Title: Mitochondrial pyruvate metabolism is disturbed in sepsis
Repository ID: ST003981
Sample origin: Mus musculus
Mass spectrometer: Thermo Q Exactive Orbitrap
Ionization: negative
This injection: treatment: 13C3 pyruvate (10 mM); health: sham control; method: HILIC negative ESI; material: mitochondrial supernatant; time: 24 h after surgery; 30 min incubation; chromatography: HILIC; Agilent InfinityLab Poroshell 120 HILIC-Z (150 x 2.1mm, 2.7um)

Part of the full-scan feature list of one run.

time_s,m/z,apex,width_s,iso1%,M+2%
1478,265.131,3.8e5,17,-,-
1478,367.295,3.2e5,19,-,-
1479,258.170,2.4e6,29,14,-
1479,385.269,7.4e5,25,-,-
1479,251.176,5.9e5,18,-,-
1480,527.333,3.2e5,21,-,-
1480,191.108,5.0e5,17,-,-
1480,225.113,3.6e5,29,-,-
1481,566.454,2.5e6,22,33,-
1481,143.127,4.5e5,17,-,-
1481,226.140,6.9e5,3,-,-
1482,511.339,3.0e6,36,-,-
1482,338.268,5.8e5,35,-,-
1482,283.201,4.4e5,75,-,-
1482,340.283,3.5e5,16,-,-
1482,402.296,3.5e5,23,-,-
1483,370.258,5.6e5,24,-,-
1484,166.124,5.5e5,15,-,-
1484,225.132,4.7e5,23,-,-
1484,142.124,4.8e6,18,-,-
1484,240.123,3.8e6,24,14,-
1484,197.118,1.8e6,34,-,-
1484,183.139,1.2e6,14,-,-
1484,512.342,8.1e5,34,-,-
1484,306.181,6.5e5,15,-,-
1484,234.113,6.3e5,14,-,-
1485,344.206,5.5e6,22,-,-
1485,184.134,3.3e6,17,12,-
1485,330.190,6.6e5,40,-,-
1485,311.168,5.8e5,31,-,-
1485,243.179,1.0e6,22,-,-
1485,341.279,3.8e5,15,-,-
1485,239.148,3.3e5,32,-,-
1485,309.180,3.2e5,36,-,-
1486,320.162,1.1e6,19,22,-
1486,167.071,7.5e5,24,-,-
1486,456.296,4.1e5,14,-,-
1486,175.061,3.7e5,105,-,-
1486,357.310,3.6e5,25,-,-
1486,292.154,1.1e6,20,-,-
1486,345.209,1.0e6,21,-,-
1486,261.196,3.1e5,13,-,-
1487,86.061,3.1e5,38,-,-
1488,242.175,7.1e6,22,-,-
1488,343.258,3.9e6,17,-,-
1488,310.164,3.6e6,29,-,-
1488,266.139,2.0e6,31,17,-
1488,228.131,1.6e6,14,-,-
1488,370.185,1.5e6,18,-,-
1488,289.164,9.8e5,21,-,-
1488,226.150,8.2e5,9,-,-
1488,345.274,7.3e5,30,-,-
1488,250.108,4.3e5,52,-,-
1488,181.123,3.1e5,67,-,-
1488,135.045,3.0e5,122,-,-
1488,225.160,6.4e5,20,-,-
1488,372.201,5.2e5,33,-,-
1488,322.159,3.8e5,24,-,-
1488,286.237,3.1e5,26,-,-
1489,213.149,9.2e5,15,-,-
1489,283.238,1.3e6,21,19,-
1489,328.175,1.0e6,124,-,-
1489,267.207,7.5e5,20,-,-
1489,226.140,4.5e5,8,-,-
1489,140.144,3.2e5,10,-,-
1490,344.261,7.4e5,18,-,-
1490,411.121,5.7e5,13,-,-
1490,194.155,3.1e5,16,-,-
1491,285.253,6.4e5,37,-,-
1491,156.107,3.3e5,4,-,-
1491,230.175,3.1e5,25,-,-
1492,156.106,5.5e5,17,-,-
1492,157.100,3.7e5,21,-,-
1492,241.144,3.1e5,15,-,-
1492,244.174,5.7e5,14,-,-
1492,303.199,4.0e5,69,-,-
1492,361.196,3.1e5,13,-,-
1493,324.144,9.6e5,13,-,-
1493,340.138,8.7e5,13,-,-
1493,340.174,7.1e5,59,-,-
1493,231.159,3.2e5,7,-,-
1494,243.170,4.1e6,16,-,-
1494,238.108,3.4e6,13,15,-
1494,138.092,7.2e5,15,-,-
1494,209.118,7.2e5,34,-,-
1494,255.207,6.7e5,21,-,-
1494,241.155,3.2e5,42,-,-
1494,352.156,7.7e5,133,-,-
1495,312.180,4.0e6,74,18,-
1495,296.149,1.7e6,26,-,-
1495,315.227,7.5e5,20,-,-
1495,100.926,3.3e5,26,-,-
1496,334.177,4.3e5,38,-,-
1496,556.360,5.2e5,17,-,-
1496,102.932,3.0e5,26,-,-
1496,112.002,3.0e5,27,-,-
1497,220.097,6.1e5,20,-,-
1497,306.133,5.7e5,14,-,-
1498,339.300,4.2e6,33,22,-
1498,375.277,1.2e6,28,-,-
1498,341.206,7.2e5,54,-,-
1498,427.317,3.6e5,30,-,-
1499,229.163,1.6e6,31,-,-
1499,186.077,8.8e5,33,-,-
1499,282.198,5.5e5,5,-,-
1500,152.072,3.2e5,60,-,-
1501,312.144,3.4e5,26,-,-
1501,329.206,1.0e6,21,-,-
1501,280.182,3.4e5,14,-,-
1501,377.274,3.3e5,28,-,-
1502,237.160,4.6e5,39,-,-
1502,199.145,3.6e5,25,-,-
1502,253.167,5.8e5,16,-,-
1503,268.154,4.5e6,26,17,-
1503,509.359,2.1e6,17,28,-
1503,347.232,1.6e6,18,-,-
1503,318.182,9.6e5,24,-,-
1503,323.196,4.7e5,117,-,-
1503,236.095,3.9e5,13,-,-
1503,200.092,3.6e5,130,-,-
1503,483.307,3.4e5,26,-,-
1504,143.108,6.3e6,20,-,-
1504,94.981,7.6e5,64,-,-
1504,574.386,3.4e5,15,-,-
1505,407.254,5.1e5,17,-,-
1505,178.124,4.0e5,22,-,-
1505,315.199,3.4e5,46,-,-
1505,348.235,3.6e5,19,-,-
1505,325.175,3.3e5,24,-,-
1506,254.175,4.6e6,21,16,-
1506,73.029,4.2e6,64,-,-
1506,321.180,6.0e5,15,-,-
1506,277.191,5.1e5,15,-,-
1506,117.925,3.0e5,19,-,-
1507,144.111,5.8e5,17,-,-
1508,257.150,3.3e5,20,-,-
1508,354.190,2.6e6,14,25,-
1508,153.092,5.8e5,32,-,-
1509,356.078,3.2e5,11,-,-
1509,320.179,3.2e5,14,-,-
1509,522.355,5.8e5,16,-,-
1509,225.149,5.2e5,20,-,-
1509,322.164,4.7e5,24,-,-
1509,187.134,4.3e5,14,-,-
1509,338.159,3.3e5,18,-,-
1510,367.295,8.0e5,34,-,-
1510,413.264,7.1e5,17,-,-
1510,401.264,3.0e5,16,-,-
1511,296.204,8.4e5,20,-,-
1511,345.201,3.1e5,20,-,-
1511,128.072,7.2e5,26,-,-
1512,294.134,3.6e5,14,-,-
1512,222.113,1.4e6,25,-,-
1512,303.227,1.1e6,17,-,-
1512,295.238,4.5e5,31,-,-
1513,320.185,3.6e5,18,-,-
1513,250.217,3.1e5,26,-,-
1514,344.169,5.0e5,26,-,-
1515,295.201,4.7e6,22,-,-
1515,284.185,2.7e6,39,-,-
1515,239.176,5.5e5,17,-,-
1515,265.131,3.6e5,16,-,-
1515,230.175,3.5e5,28,-,-
1515,209.105,1.4e6,16,-,-
1515,201.149,4.8e5,14,-,-
1515,375.212,3.2e5,6,-,-
1516,284.149,2.4e6,14,-,-
1516,539.370,1.3e6,15,30,-
1516,386.217,3.6e5,28,-,-
1517,357.237,1.9e6,29,22,-
1517,297.189,1.6e6,26,-,-
1517,355.258,1.5e6,26,-,-
1517,348.193,7.9e5,12,-,-
1517,625.443,7.0e5,10,51,-
1517,285.189,4.5e5,37,-,-
1517,194.082,3.9e5,116,-,-
1517,412.142,3.8e5,8,-,-
1517,239.128,3.4e5,13,-,-
1517,241.191,1.1e6,17,-,-
1518,297.217,2.0e6,33,18,-
1518,301.212,1.0e6,17,-,-
1518,351.263,6.3e5,23,-,-
1518,98.025,3.3e5,33,-,-
1518,86.061,3.1e5,45,-,-
1518,239.148,3.1e5,18,-,-
1519,296.185,9.5e6,66,-,-
1519,99.009,8.5e5,43,-,-
1519,328.247,5.2e5,16,-,-
1519,208.101,4.1e5,11,-,-
1519,285.152,4.1e5,13,-,-
1519,372.321,3.2e5,14,-,-
1519,241.144,3.2e5,20,-,-
1519,305.222,3.1e5,14,-,-
1520,172.958,5.4e5,32,-,-
1520,314.224,4.7e5,14,-,-
1521,280.154,9.5e5,77,-,-
1521,394.220,3.2e5,10,-,-
1521,244.174,4.3e5,20,-,-
1522,303.191,2.9e6,20,-,-
1522,236.201,6.5e5,13,-,-
